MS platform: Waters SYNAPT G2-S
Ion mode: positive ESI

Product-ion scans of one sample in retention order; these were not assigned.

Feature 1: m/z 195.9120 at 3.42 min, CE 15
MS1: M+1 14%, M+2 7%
- intense: 72.9381 94.9992 113.9666 156.0773 193.8991
- moderate: 113.9837 122.0871 149.9094 183.0455 190.1035

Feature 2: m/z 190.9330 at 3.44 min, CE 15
- intense: 79.0540 107.0470 146.0559 148.9097
- moderate: 150.9132

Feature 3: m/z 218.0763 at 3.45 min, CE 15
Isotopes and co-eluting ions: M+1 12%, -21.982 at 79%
- intense: 128.0629 136.9297
- moderate: 80.9478 94.9428 115.0584 116.9332 118.9181 127.0047 129.0646 144.8993 149.9275 150.9144 155.0879 178.9259 204.8284 207.8972 210.8732

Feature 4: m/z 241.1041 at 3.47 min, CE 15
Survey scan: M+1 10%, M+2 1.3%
- intense: 113.9402 182.9147 191.1474
- moderate: 59.8872 62.9526 73.9643 75.0680 83.9646 94.0684 99.1175 116.9251 130.0578 132.9746 138.9069 152.0275 183.0791 193.8073 195.0011 195.1362 197.9326 219.0441 223.1933

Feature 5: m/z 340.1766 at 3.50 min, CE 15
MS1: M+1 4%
- intense: 124.0864 147.9963 171.8653 189.8718 219.9510 234.8664 248.0465 267.9928 276.1672 283.8466 301.0599
- moderate: 133.9168 150.9062 176.9167 193.8729 204.8313 206.8213 212.8981 213.8994 242.8468 265.8360 340.1809

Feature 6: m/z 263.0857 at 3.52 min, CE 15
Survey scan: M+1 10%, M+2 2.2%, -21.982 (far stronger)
- intense: 133.9119 156.8914
- moderate: 55.9347 91.0527 96.9627 124.9686 132.9028 149.0081 151.9224 152.9102 152.9192 153.9176 168.9296 191.9491 206.9077 226.9099 235.9478 241.9657

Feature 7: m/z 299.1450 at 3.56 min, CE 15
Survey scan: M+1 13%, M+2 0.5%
- intense: 71.9318 184.9919 213.9953 220.8251 270.0002 299.1484
- moderate: 121.0564 130.0672 143.0716 154.9599 187.9561 190.0410 198.8769 199.9860 207.8768 208.8283 210.7974 217.8672 238.0845 249.9031 263.0624 299.1407

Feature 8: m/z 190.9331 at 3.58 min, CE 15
- intense: 70.9418 107.0865 112.9094 135.0442 139.0550 154.0059 168.9214
- moderate: 107.0463

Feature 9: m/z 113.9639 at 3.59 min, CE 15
- intense: 90.0453

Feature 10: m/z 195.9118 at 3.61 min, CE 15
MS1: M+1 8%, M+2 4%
- intense: 72.9367 120.9537 143.8489
- moderate: 75.9846 77.0463 101.9352 103.0312 103.8803 105.0194 108.8632 111.1053 113.1546 113.9640 117.9339 125.8875 128.1040 132.9041 138.9523 140.9497 163.9839 185.8695 189.8655

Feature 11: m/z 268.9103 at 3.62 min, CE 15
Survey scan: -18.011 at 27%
- intense: 121.9609 128.8951 132.9046 152.9289 182.9369 192.8702
- moderate: 94.9461 96.9977 100.0082 111.8935 125.9997 137.9600 155.8611 156.8884 168.9291 172.8609 184.1126 186.8871 209.9734 211.8813 224.9117 251.9560

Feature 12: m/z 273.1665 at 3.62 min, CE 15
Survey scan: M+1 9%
- intense: 132.9049 173.8681 224.7572 273.1678
- moderate: 115.9681 128.8704 130.0649 149.9274 150.9145 155.8579 155.8846 168.9286 172.8632 184.9423 188.8594 195.8761 196.1114 198.9211 202.8869 212.8745 222.9114 269.2665

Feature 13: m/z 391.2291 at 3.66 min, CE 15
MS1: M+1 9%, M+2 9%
- intense: 391.2290
- moderate: 242.2119 294.7836 299.8911 308.8784
- faint: 109.0405 149.0196 179.8561 204.0116 214.1256 249.8381 257.1592 267.8017 278.8674 285.8185 326.8162 327.8039 330.1067 330.8362 332.7491 333.7819

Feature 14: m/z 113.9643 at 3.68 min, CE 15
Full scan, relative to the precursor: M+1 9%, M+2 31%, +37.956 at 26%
- intense: 59.9737 67.0564 78.8755 103.8792 109.0355
- moderate: 54.9473 56.0631 61.9703 87.0128 90.1226 98.8941 99.0002 99.1011 103.9859 105.8914 106.8704

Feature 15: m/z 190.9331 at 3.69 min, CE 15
- intense: 71.9297 110.0138 134.9427 135.0426
- moderate: 68.9443 88.9562 105.9622 107.0516 111.9420 134.9019 135.0464 159.1147 179.0175 179.9470

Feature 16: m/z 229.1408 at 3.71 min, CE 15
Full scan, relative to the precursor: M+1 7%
- intense: 132.9035
- moderate: 64.9076 100.9565 103.0268 118.9210 119.8977 128.9139 130.9105 139.0295 143.0715 150.9118 150.9165 151.9091 167.9172 168.9217 169.8671 174.1279 185.9295 190.9362 203.0868 218.8275 229.1380

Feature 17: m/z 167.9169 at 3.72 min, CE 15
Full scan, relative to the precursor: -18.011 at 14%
- intense: 66.0463 89.9404 112.9560
- moderate: 71.9294 85.9600 96.9628

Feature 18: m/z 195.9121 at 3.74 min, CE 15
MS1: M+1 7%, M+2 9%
- intense: 97.9455 153.0684 154.8334 161.1018 182.0486 186.9907
- moderate: 53.9946 57.0560 64.9649 73.9912 74.0448 92.9127 109.9747 115.0052 120.9531 125.0683 127.0619 164.9258 174.9756 176.0914 181.8801 191.8478

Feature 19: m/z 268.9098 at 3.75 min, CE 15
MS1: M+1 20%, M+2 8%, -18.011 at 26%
- intense: 150.9272 155.8593 182.9306 210.8793 217.8830 219.8775 230.9000 254.8584
- moderate: 113.1145 119.0497 139.8871 153.8682 156.8881 158.8898 185.9173 188.8401 198.9336 226.8701 227.8852 238.9028 248.3126 258.0917

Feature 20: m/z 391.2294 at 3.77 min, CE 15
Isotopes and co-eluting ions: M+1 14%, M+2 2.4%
- intense: 391.2294
- moderate: 167.0037 365.1072
- faint: 72.0908 116.0546 147.0913 174.9852 200.8834 226.1511 248.7569 254.8273 254.8507 268.1578 299.8025 307.8620 326.9875 327.0824 329.8194 332.0060 334.7928 350.8882 385.6775

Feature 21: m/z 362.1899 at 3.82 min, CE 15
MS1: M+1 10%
- intense: 362.1924
- moderate: 81.0189 90.9366 112.0309 117.1548 132.9009 172.0117 187.9037 195.7863 218.1360 233.8339 244.9474 249.9406 261.3170 289.1391 289.8245 297.3456 302.7809 307.7533 308.1702 310.2078 332.1836

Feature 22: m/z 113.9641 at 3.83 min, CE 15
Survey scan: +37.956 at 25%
- intense: 55.9521 77.4539 113.9662

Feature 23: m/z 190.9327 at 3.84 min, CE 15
- intense: 107.0501
- moderate: 72.9363 116.9305 122.9689 132.9040 133.9032 134.0194 181.9984

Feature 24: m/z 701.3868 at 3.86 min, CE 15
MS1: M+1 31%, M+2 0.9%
- intense: 701.3837
- moderate: 133.8674 308.0600 486.0698
- faint: 70.0292 235.9249 311.9066 322.9447 357.1629 384.0565 457.6926 466.7205 487.9798 520.6132 522.5524 547.1111 547.7259 550.6324 602.6689 608.6583 665.3272 680.4767

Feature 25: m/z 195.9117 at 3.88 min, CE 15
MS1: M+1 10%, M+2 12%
- intense: 178.0925
- moderate: 79.1102 98.1304 108.0124 120.9531 139.9062 181.9506
- faint: 56.9065 59.9568 66.0815 73.0229 91.0407 107.0230 107.0493 109.9808 117.9338 129.8574 132.1527 146.8391 154.0823 157.0244 170.0535

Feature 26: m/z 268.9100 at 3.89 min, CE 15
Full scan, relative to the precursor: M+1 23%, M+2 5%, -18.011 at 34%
- intense: 132.9050 148.0000 194.8666 231.8362 245.0705
- moderate: 80.9840 85.9440 94.0646 128.8747 140.9738 151.9143 155.8620 156.8896 158.8970 165.0633 170.8605 177.8980 193.8675 198.9303 210.8795 212.8840 266.2157

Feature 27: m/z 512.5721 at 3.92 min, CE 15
- intense: 108.9760 121.0852 141.0685 158.9409 241.1464 285.1296 294.1791 307.1387 309.1373 335.8561 356.8159 392.7698 425.0656 435.7586 449.6760 450.8039 481.2397 509.2367
- moderate: 177.0017 387.0652 409.4898 417.6811

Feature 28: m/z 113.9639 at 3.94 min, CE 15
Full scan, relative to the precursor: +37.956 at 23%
- intense: 66.2413 69.5600 89.6200 96.4361 97.3363 97.4946 97.8115 106.1580 111.9610
- moderate: 53.1059 75.9195 77.2187 84.6401 94.5579 98.2379 99.5275 108.5834

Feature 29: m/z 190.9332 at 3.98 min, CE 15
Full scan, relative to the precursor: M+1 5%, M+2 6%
- intense: 107.0494 116.9321 132.9018 135.0443 140.9834 152.9060
- moderate: 133.9838

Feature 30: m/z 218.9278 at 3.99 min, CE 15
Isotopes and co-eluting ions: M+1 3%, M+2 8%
- intense: 118.9235 133.9123 136.9300 138.9630 143.0726
- moderate: 92.0488 113.9080 115.0533 127.0534 140.9176 179.0723 179.9229 204.0828 214.8242
